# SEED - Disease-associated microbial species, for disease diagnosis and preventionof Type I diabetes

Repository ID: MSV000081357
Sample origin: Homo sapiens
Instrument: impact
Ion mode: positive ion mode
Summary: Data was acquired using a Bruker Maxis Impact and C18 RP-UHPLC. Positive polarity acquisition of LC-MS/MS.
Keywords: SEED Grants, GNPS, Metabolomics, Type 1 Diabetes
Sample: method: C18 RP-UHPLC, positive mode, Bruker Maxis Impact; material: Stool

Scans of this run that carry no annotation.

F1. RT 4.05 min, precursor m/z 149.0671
Intense [>25%]: 95.0534 105.0398. Moderate [5-25%]: 77.0416 106.0428 149.0662. Faint [<5%]: 91.0588.

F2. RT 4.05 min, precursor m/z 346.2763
Intense [>25%]: 97.1058 99.0487 99.0855 107.0902 109.1063 125.0652 125.1017 127.0808 141.0971 149.1038 153.0988 155.1139 160.1413 169.0949 171.1107 173.1255 189.1215 196.1436 225.1226 291.1729 295.1679 346.2759.

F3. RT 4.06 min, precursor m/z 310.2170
Intense [>25%]: 85.0324 292.2417. Moderate [5-25%]: 79.0577 81.0734 93.0746 105.0744 107.0895 109.1064 119.0919 121.1065 123.0877 123.1223 131.0922 137.1031 144.1095 145.1079 149.1037 151.0839 253.1567 290.2280 293.2391 310.2147.

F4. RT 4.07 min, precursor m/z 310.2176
Intense [>25%]: 85.0324. Moderate [5-25%]: 93.0739 95.0906 105.0746 107.0533 107.0908 119.0913 121.1074 123.0872 123.1233 131.0914 133.1074 135.0876 135.1238 137.1032 144.1096 145.1091 147.1232 149.1024 251.1409 292.2438 310.2191.

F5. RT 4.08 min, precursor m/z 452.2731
Intense [>25%]: 139.1175 141.0258 205.1689 223.1798 245.1505 433.2781 435.2942 449.2435 449.2746 450.2427 450.2814. Moderate [5-25%]: 95.0895 107.0910 113.1014 123.0857 125.1026 135.0873 149.1054 180.1115 241.1916 433.2433 436.2969.

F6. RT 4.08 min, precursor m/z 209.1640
Intense [>25%]: 105.0391 149.0671. Moderate [5-25%]: 77.0430 81.0744 91.0570 93.0746 95.0540 95.0901 105.0738 107.0893 109.1069 123.0886 149.1042 179.1611 180.1708. Faint [<5%]: 109.0686 119.0906 121.1061 135.1247 147.0885 151.1196 153.1462.

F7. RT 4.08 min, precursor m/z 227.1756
Intense [>25%]: 105.0392 149.0669. Moderate [5-25%]: 91.0587 93.0737 95.0538 95.0902 97.0693 105.0748 106.0439 107.0900 109.0699 109.1042 119.0918 121.1069 123.0864 133.1065 135.1238 147.0856 149.1042 150.0709 151.1194 163.1197.

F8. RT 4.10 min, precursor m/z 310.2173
Intense [>25%]: 85.0325. Moderate [5-25%]: 93.0744 107.0544 107.0904 121.1063 131.0920 144.1093 149.1042 251.1408 292.2421 310.2169. Faint [<5%]: 79.0584 86.0358 91.0589 95.0908 105.0744 119.0905 123.0858 123.1225 137.1015 145.1086 293.2422.

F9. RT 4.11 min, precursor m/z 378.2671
Intense [>25%]: 83.0529 93.0746 95.0546 95.0911 107.0918 109.0713 109.1062 111.0864 119.0907 121.1072 123.0882 125.0667 125.1012 127.0816 135.0868 145.1081 149.1030 155.1145 157.0950 163.1207 186.1576 376.2020.

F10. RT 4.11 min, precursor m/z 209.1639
Intense [>25%]: 105.0389 149.0666. Moderate [5-25%]: 77.0420 79.0588 91.0590 93.0744 95.0537 95.0903 105.0747 107.0561 107.0898 117.0754 119.0906 121.1080 123.0949 145.1099 149.1035 152.1384 153.1467 179.1634 180.1710 207.1954.

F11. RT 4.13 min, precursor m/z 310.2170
Intense [>25%]: 85.0325. Moderate [5-25%]: 79.0580 93.0742 107.0539 121.1069 144.1090 149.1032 292.2416 308.2562 310.2164. Faint [<5%]: 81.0738 86.0366 105.0742 107.0903 123.1218 129.0833 131.0914 151.1187 251.1410 253.1549 290.2336 293.2430.

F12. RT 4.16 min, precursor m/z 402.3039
Intense [>25%]: 163.1559 402.3045. Moderate [5-25%]: 81.0736 95.0900 99.0492 99.0850 107.0906 109.0695 121.1071 123.0859 125.1015 137.1015 144.1098 149.1022 165.0994 167.1144 181.1671 183.1099 199.1794 331.2090 349.2192 375.0879.

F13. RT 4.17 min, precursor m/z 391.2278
Intense [>25%]: 389.2700 391.2271. Moderate [5-25%]: 95.0898 107.0909 121.1063 123.0856 125.0647 125.1013 137.0670 149.1025 169.0938 189.1206 227.1405 235.1074 245.1517 359.0947 373.2177 389.2160. Faint [<5%]: 141.0991 145.1085 179.1155 251.1373.

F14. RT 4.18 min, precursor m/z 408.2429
Intense [>25%]: 95.0900 135.1234 137.1385 141.0251 161.1404 179.1513 227.1390 251.1383. Moderate [5-25%]: 81.0738 107.0907 119.0909 121.1066 123.0862 125.1010 133.1065 138.1423 145.1070 189.1196 231.1540 245.1505 405.2451 406.2871.

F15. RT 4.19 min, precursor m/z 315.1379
Intense [>25%]: 105.0385 149.0667. Moderate [5-25%]: 85.0322 93.0744 95.0528 95.0899 107.0913 109.1053 121.1070 125.0644 125.1009 127.1176 135.0883 135.1225 137.1020 149.1041 150.0698 151.1181 153.0990 177.0985 195.1111 209.1273.

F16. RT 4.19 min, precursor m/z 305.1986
Intense [>25%]: 180.1106 290.2260. Moderate [5-25%]: 122.0658 136.0822 179.1390 181.1137 192.1480 262.2294 291.2292. Faint [<5%]: 120.0860 121.0928 123.0743 125.1014 137.0901 150.0973 162.0986 178.1313 178.1541 206.1643 263.2350 289.2415 303.1750.

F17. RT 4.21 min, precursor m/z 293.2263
Intense [>25%]: 246.2345 274.2299 275.2325. Moderate [5-25%]: 105.0744 107.0889 109.0694 119.0912 120.0862 123.0863 125.0657 127.1188 131.0919 133.1074 145.1075 147.1216 149.1046 163.1200 163.1426 176.1529 209.1269 247.0961 277.2416.

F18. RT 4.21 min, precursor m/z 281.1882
Intense [>25%]: 107.0890 135.0866 263.2252 281.1856. Moderate [5-25%]: 81.0720 93.0732 105.0750 109.0722 119.0896 123.0838 127.1193 131.0908 134.1040 135.1214 137.1015 145.1062 149.1022 159.0895 175.1205 177.1032 235.2270 279.2237.

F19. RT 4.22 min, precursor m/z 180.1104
Intense [>25%]: 120.0861 121.0936 180.1107. Moderate [5-25%]: 91.0564 105.0742 106.0704 107.0787 135.0874 162.1013. Faint [<5%]: 130.0795.

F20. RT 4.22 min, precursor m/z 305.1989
Intense [>25%]: 180.1106. Moderate [5-25%]: 120.0863 181.1135 289.2424 290.2273. Faint [<5%]: 93.0747 105.0748 119.0919 121.0940 122.0662 123.0732 135.0961 136.0821 138.1339 162.0997 178.1544 179.1398 192.1488 262.2286 291.2287 303.1660 303.2201.

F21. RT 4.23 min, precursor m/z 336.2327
Intense [>25%]: 85.0322 147.1236. Moderate [5-25%]: 91.0591 93.0728 95.0527 105.0742 107.0903 109.0727 119.0913 133.0707 133.1064 138.0981 144.1079 145.1087 149.0681 150.0692 151.0807 157.0580 164.0774 175.1204 208.1075 277.1562.

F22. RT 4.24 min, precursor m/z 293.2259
Intense [>25%]: 125.0649 149.1029 163.1193 209.1273 274.2296. Moderate [5-25%]: 93.0740 97.0691 105.0747 107.0898 120.0862 121.1054 123.0858 127.1169 133.1065 135.0870 135.1226 145.1083 147.1245 191.1144 246.2325 247.0984 275.2304.

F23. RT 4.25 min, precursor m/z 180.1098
Intense [>25%]: 120.0862 121.0936 180.1112. Moderate [5-25%]: 91.0578 95.0529 106.0693 107.0773 117.0741 122.0978 134.1012 135.0885. Faint [<5%]: 105.0738 119.0881 123.1009 162.1013.

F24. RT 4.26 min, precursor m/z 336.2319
Intense [>25%]: 85.0322 147.1231. Moderate [5-25%]: 91.0565 93.0723 105.0746 109.0714 119.0911 123.0874 133.0694 133.1064 135.0859 137.0661 138.0984 144.1075 145.1089 148.1270 149.0662 150.0690 157.0568 164.0784 175.1186 277.1561.

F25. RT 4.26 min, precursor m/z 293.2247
Intense [>25%]: 97.0682 107.0901 121.1057 123.0857 125.0648 127.1174 135.1229 149.1033 163.1188 209.1265. Moderate [5-25%]: 93.0748 109.0706 125.1020 131.0894 133.1067 145.1070 147.1241 161.1050 181.1301 191.1146 277.2400 291.2288.

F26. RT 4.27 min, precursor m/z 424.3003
Intense [>25%]: 114.0710 139.1176 293.2249. Moderate [5-25%]: 111.0857 149.1022 151.1183 155.1136 157.0935 165.1346 175.1052 193.1304 211.1426 213.1213 223.1439 231.1335 275.2135 294.2285 311.2361 421.2400 422.2460 422.2815 424.3005.

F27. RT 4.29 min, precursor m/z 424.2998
Intense [>25%]: 114.0709 293.2247. Moderate [5-25%]: 125.1017 139.1176 149.1038 151.1184 155.1136 157.0944 163.1181 165.1354 181.1312 193.1307 211.1421 213.1222 223.1431 227.1384 231.1331 247.2175 275.2130 294.2278 311.2361 424.2989.

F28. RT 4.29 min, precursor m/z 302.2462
Intense [>25%]: 85.0321 302.2472. Moderate [5-25%]: 86.0359 99.0494 107.0900 144.1078 145.0921 147.1229 163.1191 180.1102 243.1698. Faint [<5%]: 93.0737 103.0805 105.0743 119.0921 121.1052 131.0915 149.1050 189.1362 201.0652 209.1277 244.1743.

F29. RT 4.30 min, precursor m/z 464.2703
Intense [>25%]: 125.1013 139.0816 167.0777 189.1204 227.1388 245.1490. Moderate [5-25%]: 97.1055 107.0904 111.0848 123.0853 140.0854 149.1034 153.0978 171.1094 228.1409 241.1195 411.2224 429.2327 431.2484 461.2351 461.2793 462.3048.

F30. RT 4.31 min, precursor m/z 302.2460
Intense [>25%]: 85.0322. Moderate [5-25%]: 123.1220 144.1078 159.1444 243.1700 302.2433. Faint [<5%]: 86.0363 97.0694 99.0485 105.0740 107.0895 121.1057 123.0874 133.1081 135.1209 145.1067 147.1234 149.1022 151.1194 163.1183 167.1145 180.1079.
